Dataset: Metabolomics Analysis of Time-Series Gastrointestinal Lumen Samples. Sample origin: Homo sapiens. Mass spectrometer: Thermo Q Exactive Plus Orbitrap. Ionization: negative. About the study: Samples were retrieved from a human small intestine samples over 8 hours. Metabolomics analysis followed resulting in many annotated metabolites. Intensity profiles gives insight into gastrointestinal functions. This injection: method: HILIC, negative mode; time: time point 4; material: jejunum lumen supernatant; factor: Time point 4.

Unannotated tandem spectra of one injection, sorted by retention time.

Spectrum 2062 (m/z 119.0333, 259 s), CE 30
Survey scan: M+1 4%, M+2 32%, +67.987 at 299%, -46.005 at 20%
71.0122 [999]
55.0173 [430]
84.0749 [205]
71.0186 [204]

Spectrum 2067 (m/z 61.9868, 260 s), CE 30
61.9868 [999]

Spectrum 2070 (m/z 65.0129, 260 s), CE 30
65.0129 [999]
58.0078 [14]

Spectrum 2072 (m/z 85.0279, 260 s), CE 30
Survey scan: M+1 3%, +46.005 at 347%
55.0173 [999]
57.0329 [397]
54.1716 [189]

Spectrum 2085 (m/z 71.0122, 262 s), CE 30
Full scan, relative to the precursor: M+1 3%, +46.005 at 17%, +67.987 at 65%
71.0122 [999]
64.5366 [59]
57.7979 [59]
62.8878 [57]

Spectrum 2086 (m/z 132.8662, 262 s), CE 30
132.8662 [999]
79.1113 [10]
70.9446 [9]

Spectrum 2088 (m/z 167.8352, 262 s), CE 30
132.8661 [999]
167.8351 [201]
99.0699 [11]
135.0756 [11]

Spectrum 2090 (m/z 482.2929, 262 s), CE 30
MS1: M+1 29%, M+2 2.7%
482.2927 [999]
482.4577 [9]
482.0817 [6]
482.1627 [6]
482.1270 [5]

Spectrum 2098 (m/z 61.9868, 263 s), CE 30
61.9868 [999]

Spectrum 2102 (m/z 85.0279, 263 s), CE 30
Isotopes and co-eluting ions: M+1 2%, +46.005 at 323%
68.8500 [999]

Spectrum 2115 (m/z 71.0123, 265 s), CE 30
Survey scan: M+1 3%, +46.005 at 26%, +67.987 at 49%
71.0123 [999]
52.8749 [86]
50.0523 [82]

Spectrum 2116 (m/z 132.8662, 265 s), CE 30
132.8662 [999]
78.6779 [11]
107.6496 [11]
60.3181 [11]

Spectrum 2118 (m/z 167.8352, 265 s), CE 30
132.8662 [999]
167.8349 [180]
141.0185 [11]

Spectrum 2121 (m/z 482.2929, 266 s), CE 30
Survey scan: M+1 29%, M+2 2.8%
482.2928 [999]
53.5873 [29]
120.5696 [13]
53.5906 [11]

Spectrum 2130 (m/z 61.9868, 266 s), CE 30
61.9868 [999]

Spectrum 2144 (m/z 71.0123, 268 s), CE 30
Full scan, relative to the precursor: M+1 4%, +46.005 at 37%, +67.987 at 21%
71.0123 [999]
53.1958 [146]

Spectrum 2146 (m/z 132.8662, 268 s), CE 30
132.8662 [999]
118.2513 [12]
67.4545 [11]
64.9372 [11]
66.5023 [11]
64.6130 [11]
119.6527 [10]

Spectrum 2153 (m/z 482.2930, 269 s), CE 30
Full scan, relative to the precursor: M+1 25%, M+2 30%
482.2928 [999]
203.0831 [10]
108.9783 [10]
245.2472 [9]

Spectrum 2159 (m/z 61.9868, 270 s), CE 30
61.9868 [999]

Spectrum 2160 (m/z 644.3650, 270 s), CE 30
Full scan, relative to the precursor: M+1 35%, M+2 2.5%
195.0510 [999]
180.0266 [52]
195.0089 [11]

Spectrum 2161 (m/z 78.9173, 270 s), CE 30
78.9172 [999]

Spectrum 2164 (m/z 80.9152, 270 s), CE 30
80.9152 [999]

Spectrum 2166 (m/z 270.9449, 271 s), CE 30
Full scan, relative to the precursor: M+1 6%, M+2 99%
78.9173 [999]
201.2054 [12]

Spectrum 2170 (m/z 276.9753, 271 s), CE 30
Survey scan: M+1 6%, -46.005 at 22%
195.0509 [999]
80.9153 [184]
180.0273 [70]
195.0715 [27]

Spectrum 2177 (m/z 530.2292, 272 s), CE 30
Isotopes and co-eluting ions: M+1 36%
80.9152 [999]
78.9173 [50]
197.1963 [40]
448.3052 [39]

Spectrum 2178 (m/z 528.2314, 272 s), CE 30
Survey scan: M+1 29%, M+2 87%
78.9173 [999]
448.3057 [63]
199.4023 [13]

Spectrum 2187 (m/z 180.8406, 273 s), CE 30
180.8406 [999]
78.9173 [179]
99.9242 [96]
80.9154 [21]

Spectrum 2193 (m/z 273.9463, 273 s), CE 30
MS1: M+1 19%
80.9152 [999]
273.9444 [12]
78.9172 [11]

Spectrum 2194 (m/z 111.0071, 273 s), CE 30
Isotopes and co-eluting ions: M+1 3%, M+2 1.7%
83.0122 [999]
55.0174 [222]
111.0073 [117]
60.9055 [66]
90.0006 [61]

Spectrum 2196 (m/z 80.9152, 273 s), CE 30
80.9152 [999]

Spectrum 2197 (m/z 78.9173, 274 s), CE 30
78.9172 [999]

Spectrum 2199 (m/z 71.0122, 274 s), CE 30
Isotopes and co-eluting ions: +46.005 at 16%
71.0122 [999]
53.0018 [123]
64.2839 [22]
61.9568 [21]
61.8452 [21]

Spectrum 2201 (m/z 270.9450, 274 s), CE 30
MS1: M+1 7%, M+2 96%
78.9173 [999]
270.9457 [20]

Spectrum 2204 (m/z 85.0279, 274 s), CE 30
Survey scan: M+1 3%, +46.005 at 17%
55.0172 [999]
57.0331 [706]
85.0284 [497]
69.0619 [399]

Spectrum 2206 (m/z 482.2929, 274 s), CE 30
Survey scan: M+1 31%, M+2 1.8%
482.2928 [999]
53.5873 [33]
53.5903 [16]
245.9819 [6]

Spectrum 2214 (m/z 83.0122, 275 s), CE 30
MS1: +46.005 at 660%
55.0172 [999]
83.0121 [769]
51.9514 [135]
68.0942 [130]

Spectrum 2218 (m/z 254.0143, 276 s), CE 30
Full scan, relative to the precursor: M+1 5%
61.9868 [999]
201.2042 [44]
100.2429 [25]
228.2919 [24]
93.4386 [21]

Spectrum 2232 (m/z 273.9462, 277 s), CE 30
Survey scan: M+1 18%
80.9152 [999]
273.9473 [16]
78.9172 [10]

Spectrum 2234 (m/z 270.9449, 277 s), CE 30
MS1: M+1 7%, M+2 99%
78.9172 [999]
270.9448 [14]

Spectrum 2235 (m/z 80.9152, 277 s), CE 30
80.9152 [999]
